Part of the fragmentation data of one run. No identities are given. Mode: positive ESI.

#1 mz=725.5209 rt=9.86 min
mass/charge: 725.5300 723.5607 723.0544 722.5511 722.3316 721.6265 715.0410 381.1094 347.2761 301.7223 299.2408 298.7451 289.2349 272.6965 272.1944 270.2188 269.7213 243.1740 241.1996 233.1765 231.1944 214.1553 185.1288 175.1312 174.1561 173.1516 117.0895 115.1120
I(rel): 100.0 22.2 52.0 43.5 13.6 13.4 15.6 46.9 24.4 15.6 22.7 13.9 13.6 15.6 22.7 27.0 21.6 21.0 15.1 20.7 42.9 26.1 17.0 15.9 12.8 82.1 36.6 28.7

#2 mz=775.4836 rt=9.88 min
mass/charge: 773.6204 773.5480 773.0952 772.5646 771.5825 763.8361 759.3042 667.5316 435.3152 367.1407 366.1382 365.1342 337.1062 336.2672 322.2561 309.1896 309.1652 299.0693 298.7435 294.9359 281.0545 261.1453 247.0095 191.1782 187.1477 184.0735 107.9654 107.0851
I(rel): 10.7 10.7 9.4 7.5 9.4 7.5 7.8 7.5 7.8 9.4 27.0 100.0 7.8 7.1 9.4 8.1 7.1 7.8 8.4 10.1 7.8 8.8 7.1 8.1 8.1 8.4 6.8 7.8

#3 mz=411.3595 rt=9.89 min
mass/charge: 411.3599 396.4277 377.1951 364.8849 358.0193 308.2498 296.9070 276.2686 275.9283 275.2709 255.9058 233.0763 177.1588 155.0752 149.0961 141.1099 130.0758 105.0669 100.0889 95.0850
I(rel): 100.0 6.7 5.1 5.3 5.6 5.3 5.1 5.6 5.1 6.7 6.1 6.9 5.1 5.1 6.9 5.3 5.9 11.2 6.4 6.4

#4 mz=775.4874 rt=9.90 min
mass/charge: 772.5438 739.6014 705.0380 494.3209 483.3844 479.3365 451.9723 446.2968 438.8937 379.9649 366.1329 365.1346 343.2185 337.0877 323.8854 309.2209 297.2360 283.1547 251.1606 243.1159 241.1051 233.1789 200.8640 195.0709 156.9824 146.0957 107.9653 93.0680
I(rel): 7.2 6.9 6.9 6.6 9.3 8.7 6.3 6.3 6.6 7.2 39.7 100.0 6.3 10.4 7.2 6.6 6.9 6.3 6.0 6.6 6.0 6.6 6.9 6.0 6.0 7.2 6.6 6.0

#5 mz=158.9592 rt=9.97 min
mass/charge: 155.9703 153.9557 150.0657 148.9815 142.9623 141.9578 140.9748 140.9489 138.9591 131.9809 129.9829 128.9476 126.9522 125.9728 125.0029 124.9650 123.0806 119.9460 117.9324 116.9756 114.9699 113.9639 106.9932 101.9520 100.9260 98.0546 97.9681 95.9750
I(rel): 7.7 7.7 13.1 9.6 9.2 15.4 7.7 7.7 7.3 7.7 8.5 15.4 8.1 8.1 7.3 7.7 8.1 8.5 14.6 11.2 9.2 55.0 15.8 8.8 7.7 10.8 100.0 9.2

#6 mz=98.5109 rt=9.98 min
mass/charge: 90.0076
I(rel): 100.0

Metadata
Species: Homo sapiens
Acquired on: maXis
Study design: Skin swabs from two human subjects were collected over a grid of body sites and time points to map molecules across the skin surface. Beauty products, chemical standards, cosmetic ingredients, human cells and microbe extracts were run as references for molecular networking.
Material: skin swab
Study: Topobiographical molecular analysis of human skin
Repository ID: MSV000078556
